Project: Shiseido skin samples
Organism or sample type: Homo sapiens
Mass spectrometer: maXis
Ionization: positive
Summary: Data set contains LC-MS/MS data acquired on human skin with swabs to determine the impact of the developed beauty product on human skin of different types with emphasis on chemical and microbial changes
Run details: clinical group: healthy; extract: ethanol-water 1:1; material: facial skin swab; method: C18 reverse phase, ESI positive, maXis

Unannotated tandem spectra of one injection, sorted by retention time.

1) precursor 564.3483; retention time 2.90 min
547.3389 : 1000
388.1441 : 419
441.1986 : 419
311.0833 : 407
251.0801 : 379
547.3947 : 379
290.8929 : 375
238.1113 : 363
249.0416 : 359
254.1350 : 351
561.2727 : 347
562.3470 : 347
133.0881 : 335
428.9678 : 335

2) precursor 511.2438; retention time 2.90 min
507.4960 : 1000
493.2353 : 785
509.2812 : 553
312.1078 : 456
295.1711 : 443
449.2315 : 425
182.0885 : 421
282.8982 : 412
220.9128 : 399
321.9196 : 377
373.7948 : 377
178.9800 : 373
481.0627 : 364
508.8570 : 346

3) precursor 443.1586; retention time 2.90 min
271.1920 : 1000
178.1166 : 819
312.2130 : 811
400.1164 : 746
230.1586 : 739
410.2460 : 710
271.2174 : 703
229.1439 : 681
303.1659 : 630
351.8816 : 623
295.3328 : 616
187.1434 : 609
325.0568 : 601
403.0025 : 594

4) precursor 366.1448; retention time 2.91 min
366.1490 : 1000
294.1278 : 118
328.0811 : 89
351.2322 : 87
341.9131 : 83
295.8653 : 82
282.1198 : 73
180.0975 : 59
296.0963 : 59
299.9018 : 57
179.0318 : 55
216.0901 : 55
299.1445 : 53
189.1184 : 53

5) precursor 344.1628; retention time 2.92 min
254.1369 : 1000
255.1410 : 92
177.0929 : 88
326.1602 : 67
187.0571 : 62
181.0465 : 39
95.0890 : 33
341.9242 : 31
158.1161 : 26
256.1477 : 26
333.0757 : 26
212.0330 : 26
224.2030 : 25
293.1983 : 25

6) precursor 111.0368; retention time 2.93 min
98.5119 : 1000
99.5296 : 645
81.5184 : 207
87.0022 : 200

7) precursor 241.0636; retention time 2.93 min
241.0672 : 1000
169.0972 : 318
210.1020 : 213
222.1419 : 203
195.1198 : 147
223.1103 : 112
185.9913 : 105

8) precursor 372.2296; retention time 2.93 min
372.2336 : 1000
312.2169 : 726
327.9796 : 225
85.0283 : 196
353.9910 : 196
158.0591 : 195
203.9334 : 180
319.0087 : 173
219.1072 : 162
214.1414 : 149
239.0855 : 147
219.0845 : 138
186.1053 : 135
112.0728 : 133

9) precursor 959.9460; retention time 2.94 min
959.9602 : 1000
327.0474 : 287
322.1058 : 250
814.5933 : 250
941.3275 : 239
850.2112 : 210
803.0706 : 200
402.0495 : 186
465.8771 : 178
942.4975 : 173
614.9793 : 169
867.4762 : 166
907.5978 : 166
538.9874 : 161

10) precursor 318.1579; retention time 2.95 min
316.1561 : 1000
245.0719 : 979
89.0564 : 974
219.0807 : 781
286.1435 : 568
247.9486 : 562
251.0777 : 562
163.0267 : 557
304.1130 : 531
308.9044 : 521
271.9065 : 510
193.0601 : 479
283.1723 : 443
133.0867 : 432

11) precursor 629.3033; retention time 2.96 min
627.3135 : 1000
629.3077 : 931
569.5482 : 136
350.9813 : 129
400.1302 : 107
556.6523 : 100
305.8398 : 93
524.3221 : 91
256.0983 : 89
553.6233 : 85
513.5779 : 84
399.9497 : 83
183.0706 : 82
610.9374 : 78

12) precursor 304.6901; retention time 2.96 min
89.0598 : 1000
251.0841 : 863
168.0977 : 727
133.0860 : 683
151.0395 : 683
239.1504 : 629
222.9217 : 580
260.1672 : 571
248.0970 : 556
209.0666 : 541
188.0965 : 536
181.0503 : 517
90.0646 : 498
102.0902 : 439

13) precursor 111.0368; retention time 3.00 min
87.0054 : 1000
88.0238 : 532
97.0256 : 338

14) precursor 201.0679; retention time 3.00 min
176.9783 : 1000
159.9646 : 460
171.0779 : 393

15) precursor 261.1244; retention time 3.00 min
261.1283 : 1000
245.1357 : 193
227.1254 : 101
189.1198 : 66
237.0641 : 62
193.0795 : 47
97.0988 : 43
259.1053 : 26
200.9204 : 25
242.1292 : 22
227.1533 : 21
238.0628 : 11

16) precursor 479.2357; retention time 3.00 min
183.0811 : 1000
448.0763 : 976
323.1004 : 936
473.7048 : 897
392.1840 : 849
181.0466 : 809
476.7364 : 802
320.1350 : 786
459.2438 : 738
463.2361 : 730
340.6622 : 714
458.2064 : 706
477.2055 : 675
105.0387 : 651

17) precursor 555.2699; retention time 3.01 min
181.0485 : 1000
343.1037 : 364
315.0829 : 197
533.5191 : 190
301.0838 : 158
325.1088 : 149
350.7877 : 149
86.0929 : 146
285.0387 : 146
535.0375 : 144
219.0127 : 141
305.1081 : 139
339.2855 : 139
233.0699 : 134

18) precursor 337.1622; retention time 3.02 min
133.0864 : 1000
240.0820 : 986
89.0602 : 882
315.1557 : 820
218.0988 : 604
210.1140 : 590
207.0478 : 514
188.1040 : 494
329.1826 : 446
189.0440 : 398
177.1113 : 378
222.0673 : 354
181.0407 : 348
167.0688 : 342

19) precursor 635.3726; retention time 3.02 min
133.0844 : 1000
177.1131 : 915
327.2025 : 432
415.2556 : 215
89.0814 : 197
178.1156 : 197
309.1909 : 197
353.2129 : 192
89.0604 : 188
181.0811 : 172
604.0569 : 160
371.2263 : 156
397.2573 : 156
265.1634 : 151

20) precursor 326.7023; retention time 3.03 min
240.0791 : 1000
89.0614 : 483
315.1047 : 481
297.0999 : 455
188.1035 : 327
177.1104 : 318
297.8949 : 303
231.0842 : 289
272.0662 : 263
289.1115 : 261
191.0150 : 232
221.1246 : 228
98.9753 : 223
147.0677 : 223

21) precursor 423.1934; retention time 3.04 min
167.0708 : 1000
193.0842 : 818
405.1925 : 504
355.1492 : 450
356.1479 : 290
406.1942 : 288
163.0723 : 269
387.1750 : 247
164.0724 : 232
350.1654 : 232
263.1180 : 213
412.0594 : 191
402.1451 : 187
151.0721 : 186

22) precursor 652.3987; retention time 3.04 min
635.3787 : 1000
181.0517 : 823
636.3087 : 801
446.8732 : 766
193.0541 : 752
434.8449 : 709
156.0648 : 695
540.7885 : 688
353.2141 : 666
567.9534 : 652
650.6670 : 652
604.3695 : 645
537.1826 : 610
133.0858 : 603

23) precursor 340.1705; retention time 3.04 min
131.0815 : 1000
338.1722 : 832
181.0501 : 826
289.1662 : 683
310.9177 : 665
297.0953 : 640
111.0410 : 627
298.1504 : 627
276.1913 : 615
315.1080 : 602
254.8952 : 540
320.1009 : 534
328.1007 : 534
281.9029 : 515

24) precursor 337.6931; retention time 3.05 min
336.1810 : 1000
312.9224 : 959
329.8858 : 959
268.0661 : 795
231.0770 : 779
255.1185 : 763
195.9125 : 705
319.0683 : 689
274.9185 : 664
331.0270 : 656
322.2076 : 640
109.1022 : 631
123.1151 : 615
181.0626 : 582

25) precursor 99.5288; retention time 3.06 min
88.0222 : 1000
79.0185 : 351
80.9918 : 140
96.9104 : 50

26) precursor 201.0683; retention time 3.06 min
201.0703 : 1000
159.9695 : 100
112.1089 : 71
178.9744 : 67
130.9543 : 64
177.9777 : 52

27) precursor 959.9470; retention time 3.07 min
959.9598 : 1000
452.5092 : 393
850.2487 : 386
907.0393 : 304
739.1617 : 284
786.9905 : 281
317.1316 : 267
733.0471 : 267
351.1661 : 244
548.4637 : 244
247.1415 : 241
815.8041 : 228
366.1645 : 224
529.9418 : 211

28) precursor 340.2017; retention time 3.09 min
133.0855 : 1000
89.0587 : 888
177.1113 : 794
199.1210 : 143
309.1855 : 106
282.0579 : 94
246.0466 : 84
179.1057 : 83
265.1739 : 81
322.9720 : 77
253.9672 : 75
221.1339 : 70
319.3972 : 68
322.1708 : 65

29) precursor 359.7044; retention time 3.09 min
337.1668 : 1000
351.7005 : 782
251.0802 : 631
177.1075 : 598
263.0817 : 541
327.2062 : 513
254.1424 : 498
89.0609 : 489
233.0680 : 420
277.0961 : 417
133.0924 : 366
188.0998 : 341
104.9926 : 338
307.1811 : 338

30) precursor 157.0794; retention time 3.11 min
157.0829 : 1000
133.9788 : 260
140.0317 : 95
142.9829 : 85
90.9743 : 61

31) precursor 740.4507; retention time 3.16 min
723.4297 : 1000
133.0880 : 335
597.7604 : 328
724.4316 : 290
604.2360 : 256
131.0674 : 251
609.2827 : 251
354.1742 : 241
358.2416 : 231
181.0551 : 226
460.8004 : 226
571.5826 : 221
215.1412 : 196
591.9683 : 196

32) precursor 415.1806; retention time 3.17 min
392.1923 : 1000
403.4454 : 372
399.8820 : 366
124.0794 : 359
329.8832 : 356
393.1890 : 347
387.8560 : 322
381.1989 : 309
149.0173 : 294
246.8554 : 288
127.0863 : 278
187.1029 : 266
367.8888 : 259
405.1190 : 259

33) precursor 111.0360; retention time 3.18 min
88.0231 : 1000
79.0195 : 698
97.0281 : 513
99.0118 : 473
100.0177 : 422

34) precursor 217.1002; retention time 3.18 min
217.1028 : 1000
84.9548 : 52
106.0379 : 48
154.1283 : 45
197.0139 : 40
199.0048 : 39
210.0884 : 39
200.9870 : 35
133.9187 : 32
154.9577 : 30
176.9691 : 22
197.9783 : 22
209.0671 : 19
157.0973 : 16

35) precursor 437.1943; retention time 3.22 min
414.1981 : 1000
403.2121 : 449
233.0664 : 182
392.1912 : 164
403.7130 : 144
415.1962 : 144
277.0914 : 134
368.3253 : 133
414.6975 : 132
370.1845 : 125
392.6939 : 122
415.7129 : 118
335.8683 : 113
140.0585 : 108

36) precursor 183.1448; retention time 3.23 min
156.1372 : 1000
183.1478 : 935
100.0747 : 132
131.9719 : 87
157.1396 : 41
159.9626 : 34
95.0488 : 32
143.9981 : 30
141.9572 : 30
100.1053 : 25
102.0908 : 24
101.0755 : 23
90.9491 : 21

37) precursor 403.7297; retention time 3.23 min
133.0840 : 1000
89.0595 : 632
221.1351 : 469
177.1115 : 333
395.2219 : 320
283.1746 : 203
213.1139 : 174
168.1064 : 168
342.1982 : 161
233.0632 : 147
186.1086 : 129
90.0636 : 124
332.8566 : 124
167.0679 : 122

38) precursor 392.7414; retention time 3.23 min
89.0616 : 1000
221.1466 : 436
227.1715 : 417
266.1703 : 406
129.0550 : 402
188.1034 : 402
310.1621 : 378
130.1050 : 363
224.0953 : 355
359.2236 : 336
289.3318 : 328
199.1292 : 324
341.0138 : 317
351.1411 : 313

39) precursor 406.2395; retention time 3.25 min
133.0854 : 1000
89.0595 : 672
177.1115 : 589
221.1373 : 174
199.1243 : 87
283.1732 : 78
155.0951 : 71
134.0873 : 70
178.1138 : 58
265.1625 : 51
131.0681 : 48
243.1487 : 46
124.0793 : 45
87.0434 : 39

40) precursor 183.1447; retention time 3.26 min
183.1475 : 1000
156.1372 : 667
100.0744 : 231
159.9681 : 82
157.1400 : 49
134.9388 : 48
156.1672 : 48
177.9780 : 46
161.1118 : 37
141.0645 : 33
179.1106 : 30
148.9749 : 25
99.9474 : 15

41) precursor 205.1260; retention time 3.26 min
178.1187 : 1000
182.0426 : 278
140.9845 : 258
172.0176 : 231
196.1285 : 219
160.0916 : 203
145.9294 : 183
181.0331 : 178
188.9953 : 172
194.9681 : 167
189.1902 : 139
179.1207 : 122

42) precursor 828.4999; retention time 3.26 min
828.5117 : 1000
133.0865 : 269
811.4876 : 142
177.1108 : 99
812.5028 : 55
89.0595 : 46
549.1522 : 42
825.9886 : 35
178.1152 : 29
512.2806 : 27
181.0577 : 26
365.2418 : 26
822.1384 : 26
504.5141 : 24

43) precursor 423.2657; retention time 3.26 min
89.0590 : 1000
133.0842 : 841
177.1092 : 665
417.2390 : 491
233.0680 : 364
232.1312 : 325
403.2059 : 306
210.1160 : 292
196.0827 : 275
221.1386 : 264
265.1694 : 262
134.0858 : 237
277.0981 : 224
207.0508 : 220

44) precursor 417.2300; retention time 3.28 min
89.0610 : 1000
133.0839 : 845
177.1126 : 843
233.0803 : 563
258.1595 : 345
254.1424 : 337
328.1116 : 257
236.0912 : 231
221.1316 : 224
310.0887 : 224
188.1023 : 218
372.0880 : 204
327.2043 : 200
134.0871 : 198

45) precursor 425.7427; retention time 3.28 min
177.1130 : 1000
89.0590 : 906
133.0855 : 811
221.1378 : 272
283.1706 : 204
195.1224 : 148
131.0695 : 134
232.1239 : 127
134.0902 : 124
89.0883 : 99
417.2467 : 93
199.1130 : 92
243.1563 : 86
166.0951 : 84

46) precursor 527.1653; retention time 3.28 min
181.0484 : 1000
185.0793 : 240
343.1021 : 185
233.0777 : 116
325.0922 : 90
182.0494 : 72
199.0573 : 58
155.0724 : 44
274.0683 : 40
310.0938 : 35
186.0853 : 33
493.9977 : 32
524.2571 : 30
183.0564 : 30

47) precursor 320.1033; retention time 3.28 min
276.1208 : 1000
277.1209 : 247
278.1288 : 28
221.0911 : 26
193.0627 : 26
180.0981 : 24
171.0653 : 21

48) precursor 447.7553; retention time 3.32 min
133.0845 : 1000
89.0608 : 499
439.2483 : 313
177.1106 : 261
439.7550 : 164
107.0705 : 95
144.0760 : 93
221.1370 : 93
102.0657 : 86
327.1991 : 84
417.2304 : 74
425.2149 : 74
284.1455 : 73
240.1066 : 71

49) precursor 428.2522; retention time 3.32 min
133.0834 : 1000
177.1100 : 789
89.0582 : 397
221.1345 : 240
327.2009 : 224
108.0734 : 175
265.1621 : 164
134.0886 : 141
155.0995 : 121
131.0688 : 113
195.1218 : 106
359.9023 : 101
203.1269 : 100
164.1060 : 96

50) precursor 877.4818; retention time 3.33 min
137.0616 : 1000
475.9146 : 978
132.9828 : 809
175.0979 : 743
568.7434 : 721
721.6655 : 611
771.1226 : 611
442.9977 : 596
875.4047 : 596
719.2073 : 588
802.8743 : 566
413.0853 : 530
648.7209 : 530
458.9387 : 522

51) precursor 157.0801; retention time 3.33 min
157.0837 : 1000
96.0896 : 118
84.9597 : 92
142.9826 : 92

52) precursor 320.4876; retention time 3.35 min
277.0919 : 1000
233.0672 : 881
196.0838 : 878
251.0786 : 567
207.0529 : 552
189.0418 : 518
240.1103 : 422
284.1463 : 395
183.0755 : 372
218.1015 : 364
152.0576 : 343
262.1270 : 325
306.1462 : 284
133.0857 : 242

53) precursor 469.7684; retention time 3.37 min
133.0860 : 1000
89.0590 : 545
177.1107 : 492
221.1369 : 294
461.2668 : 148
327.1994 : 105
461.7576 : 94
131.0686 : 88
155.0988 : 78
233.0706 : 72
283.1713 : 67
240.1150 : 66
210.1151 : 61
265.1597 : 60

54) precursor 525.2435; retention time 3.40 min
502.2503 : 1000
502.7523 : 720
491.2599 : 599
277.0943 : 379
251.0777 : 335
503.2529 : 322
491.7634 : 303
494.2754 : 253
189.0429 : 230
480.2391 : 227
414.2018 : 138
233.0672 : 130
494.7664 : 110
207.0529 : 106

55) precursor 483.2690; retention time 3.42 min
133.0841 : 1000
89.0598 : 348
177.1111 : 269
221.1467 : 222
464.8739 : 187
481.2592 : 167
218.1061 : 155
232.8974 : 138
481.2953 : 124
347.1676 : 122
210.1187 : 119
350.1829 : 118
379.3044 : 117
240.1593 : 114

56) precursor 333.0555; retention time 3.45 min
331.2081 : 1000
284.1972 : 525
270.1669 : 475
312.1009 : 455
115.0384 : 445
300.8933 : 430
173.9523 : 425
258.9167 : 405
263.0826 : 400
326.0930 : 400
133.0854 : 395
288.1488 : 360
314.1017 : 360
111.0794 : 295

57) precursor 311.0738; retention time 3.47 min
311.0753 : 1000
241.8691 : 253
218.0294 : 230
237.8749 : 205
239.0653 : 190
130.9992 : 183
216.8876 : 183
227.8736 : 181
255.0885 : 162
140.0685 : 158
256.9099 : 151
280.1479 : 151
309.1303 : 126
292.9321 : 120

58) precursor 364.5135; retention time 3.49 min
177.1104 : 1000
133.0843 : 738
283.1729 : 550
89.0577 : 509
221.1371 : 365
327.1975 : 180
102.0686 : 166
111.0684 : 165
233.0749 : 161
134.0889 : 147
90.0686 : 142
262.1250 : 136
175.0947 : 111
168.1045 : 105

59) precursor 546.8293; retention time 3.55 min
177.1106 : 1000
133.0866 : 770
237.9927 : 298
486.8101 : 287
512.8231 : 253
221.1404 : 250
540.0990 : 232
475.1065 : 224
287.1755 : 214
506.8490 : 207
210.1179 : 205
394.2011 : 201
416.1132 : 201
296.1865 : 195

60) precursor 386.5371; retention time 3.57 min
133.0862 : 1000
89.0594 : 869
177.1113 : 562
221.1388 : 282
327.1972 : 256
124.0818 : 152
168.1055 : 127
283.1719 : 127
239.1488 : 118
151.0997 : 108
146.0915 : 104
117.0940 : 99
102.0665 : 97
196.0936 : 89

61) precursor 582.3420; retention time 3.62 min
177.1093 : 1000
133.0880 : 479
117.0901 : 431
131.0674 : 395
360.3660 : 317
415.2679 : 312
144.0851 : 293
468.8362 : 288
186.1157 : 283
87.0442 : 281
161.0943 : 276
243.1525 : 274
403.1038 : 247
494.8025 : 235

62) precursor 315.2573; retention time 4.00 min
212.1993 : 1000
213.2028 : 150
155.1409 : 22

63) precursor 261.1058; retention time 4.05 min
216.1353 : 1000
187.0601 : 851
217.1021 : 851
227.1616 : 851
173.1176 : 804
177.0945 : 563
199.0293 : 391
167.0701 : 356
168.9341 : 207

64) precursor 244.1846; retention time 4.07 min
226.1791 : 1000
227.1826 : 128
180.1725 : 87
163.1486 : 44
208.1678 : 44
109.1006 : 39
228.1817 : 39
191.1430 : 39
198.1825 : 39
111.1106 : 34
111.0886 : 33
95.0915 : 32
181.1529 : 32
199.1896 : 31

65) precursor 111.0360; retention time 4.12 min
88.0217 : 1000
97.0259 : 495
74.9683 : 480
99.0149 : 480
87.0083 : 395

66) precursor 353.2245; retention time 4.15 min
353.2271 : 1000
209.0656 : 63
250.9399 : 60
336.0819 : 50
239.1241 : 48
95.0843 : 46
271.9075 : 39
151.1119 : 37
271.1068 : 37
351.2095 : 32
346.1579 : 31
275.1012 : 12

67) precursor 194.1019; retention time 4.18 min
176.9796 : 1000
174.9708 : 346
107.0848 : 251
151.0924 : 231
91.0502 : 193
161.0578 : 153

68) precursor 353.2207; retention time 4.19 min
101.0616 : 1000
165.9394 : 989
177.0591 : 761
211.0500 : 750
280.8649 : 750
290.8949 : 728
315.1436 : 685
338.8074 : 554
326.8035 : 457
308.9162 : 435
309.7628 : 239
307.3345 : 228
349.3763 : 217
125.1354 : 207

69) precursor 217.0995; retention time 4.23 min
210.9169 : 1000
155.0010 : 602
200.9718 : 352

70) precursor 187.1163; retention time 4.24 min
187.1203 : 1000
163.0276 : 39
121.0255 : 37
181.1078 : 33
132.9676 : 27
109.0986 : 25
141.0917 : 24
131.9719 : 22
170.9600 : 21
152.9556 : 10

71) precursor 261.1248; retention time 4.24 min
217.0072 : 1000
135.1155 : 977
205.0765 : 966
221.9207 : 909
243.1286 : 580
242.0281 : 557

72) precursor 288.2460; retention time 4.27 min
252.2281 : 1000
266.1644 : 336
138.0273 : 318
159.0677 : 297
169.1525 : 276
140.1401 : 268
119.0831 : 239
253.2328 : 189
267.0909 : 189
186.1228 : 181
231.0720 : 176
259.0496 : 171
271.2779 : 157
220.9312 : 152

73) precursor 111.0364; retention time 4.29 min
97.0277 : 1000
88.0248 : 754
91.0625 : 179
87.0016 : 157

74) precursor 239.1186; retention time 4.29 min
223.1156 : 1000
133.0816 : 935
163.0745 : 878
107.0778 : 594
153.1265 : 374
221.1794 : 309

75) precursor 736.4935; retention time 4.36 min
736.5031 : 1000
734.6725 : 112
733.2128 : 110
89.0584 : 106
133.0909 : 97
199.1174 : 93
384.1187 : 81
636.8551 : 81
283.1745 : 73
402.8395 : 73
648.8961 : 73
634.3512 : 71
101.0615 : 69
654.5573 : 69

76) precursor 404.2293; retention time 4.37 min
368.8904 : 1000
402.2882 : 665
401.7327 : 655
193.0880 : 604
297.1828 : 604
223.1559 : 574
370.8875 : 548
267.7998 : 513
181.1273 : 497
103.0755 : 477
385.2230 : 442
279.2386 : 406
328.9212 : 396
360.8369 : 391

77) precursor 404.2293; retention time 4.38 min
389.2254 : 1000
401.7545 : 747
358.3561 : 673
384.8839 : 640
283.0036 : 633
366.9046 : 633
402.2267 : 573
370.8819 : 540
329.8364 : 533
389.8195 : 533
230.1349 : 513
232.8554 : 500
368.8784 : 487
307.1173 : 467

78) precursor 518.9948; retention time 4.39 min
507.4977 : 1000
439.7081 : 478
491.2100 : 456
498.4979 : 348
459.1670 : 342
501.2955 : 329
304.0145 : 316
508.0952 : 313
89.0619 : 304
123.1148 : 301
283.1817 : 301
509.0411 : 297
87.0444 : 294
233.9583 : 294

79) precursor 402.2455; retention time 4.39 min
103.0749 : 1000
131.0691 : 436
265.0452 : 403
387.1894 : 387
158.0916 : 362
239.9803 : 330
105.0799 : 313
133.0867 : 305
371.8672 : 283
177.1108 : 278
339.3807 : 278
211.1002 : 275
99.0806 : 264
117.1009 : 264

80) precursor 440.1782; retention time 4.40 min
367.0179 : 1000
431.1801 : 692
186.9930 : 595
189.1590 : 578
232.9983 : 433
431.6868 : 404
311.0305 : 378
205.0019 : 371
277.1781 : 276
349.0096 : 275
437.5005 : 273
275.0104 : 258
325.0107 : 254
436.3356 : 245

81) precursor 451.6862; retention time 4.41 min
440.1884 : 1000
440.6880 : 597
431.1775 : 348
441.1898 : 345
367.0248 : 222
431.6868 : 153
349.0038 : 115
293.0155 : 109
189.1613 : 104
103.0764 : 103
407.3263 : 100
435.3234 : 98
215.1554 : 94
232.9976 : 94

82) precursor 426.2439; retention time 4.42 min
423.7004 : 1000
423.7493 : 721
306.2087 : 670
168.1035 : 594
117.0881 : 575
405.4572 : 571
248.9466 : 547
103.0739 : 533
231.1456 : 519
243.0872 : 519
98.9747 : 500
149.1311 : 467
303.1679 : 467
258.1628 : 453

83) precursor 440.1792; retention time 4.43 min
440.1855 : 1000
431.1948 : 219
232.9949 : 219
431.6901 : 170
214.9892 : 137
349.0096 : 131
275.0129 : 130
367.0106 : 122
293.0124 : 114
311.0420 : 112
173.1322 : 110
170.9979 : 107
311.0157 : 106
306.1631 : 96

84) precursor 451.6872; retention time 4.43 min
440.1911 : 1000
431.1788 : 269
440.6906 : 268
214.9856 : 249
441.1890 : 177
441.7048 : 136
293.0203 : 119
409.0315 : 106
128.9843 : 102
274.9994 : 98
449.2658 : 89
442.1910 : 86
431.6887 : 83
247.0102 : 78

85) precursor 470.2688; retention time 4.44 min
117.0909 : 1000
103.0752 : 974
467.2714 : 546
133.0877 : 514
467.7904 : 415
168.9346 : 381
382.9277 : 360
159.1132 : 323
118.0961 : 304
126.0721 : 304
440.6850 : 299
253.1661 : 276
97.0621 : 270
468.3081 : 268

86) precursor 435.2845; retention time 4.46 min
255.2273 : 1000
256.2359 : 414
237.2187 : 314
297.1425 : 312
399.8582 : 265
303.1872 : 250
147.1005 : 243
392.3770 : 228
425.1613 : 219
105.0558 : 213
185.1237 : 208
235.1498 : 208
376.8599 : 206
392.8553 : 204

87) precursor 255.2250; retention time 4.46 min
195.1378 : 1000
230.9240 : 284
239.1495 : 265
141.1261 : 240
219.2076 : 216
237.0253 : 213
235.9435 : 211
212.9539 : 201
236.9576 : 201
125.1019 : 164
149.1505 : 159
185.0157 : 152
212.2303 : 150
129.0882 : 145

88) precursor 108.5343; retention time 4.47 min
97.0245 : 1000
89.9411 : 680

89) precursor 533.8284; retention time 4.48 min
103.0746 : 1000
133.0841 : 819
147.1024 : 568
89.0601 : 335
531.8622 : 320
161.1189 : 315
117.0903 : 290
374.8067 : 203
165.1138 : 201
418.3417 : 185
414.1127 : 177
231.1347 : 172
315.1733 : 170
465.8937 : 165

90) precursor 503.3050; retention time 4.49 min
103.0739 : 1000
177.1117 : 618
117.0891 : 542
133.0863 : 310
352.7177 : 265
171.1011 : 218
403.0283 : 217
147.1077 : 210
227.1371 : 207
87.0807 : 202
140.0961 : 200
131.1026 : 195
173.0964 : 193
484.1402 : 185

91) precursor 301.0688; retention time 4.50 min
283.1775 : 1000
240.1155 : 810
155.0925 : 693
254.9147 : 693
234.9072 : 640
253.0486 : 640
239.2240 : 621
243.0591 : 601
189.0421 : 575
285.1126 : 549
207.0541 : 536
259.9721 : 529
113.9601 : 471
195.1275 : 457
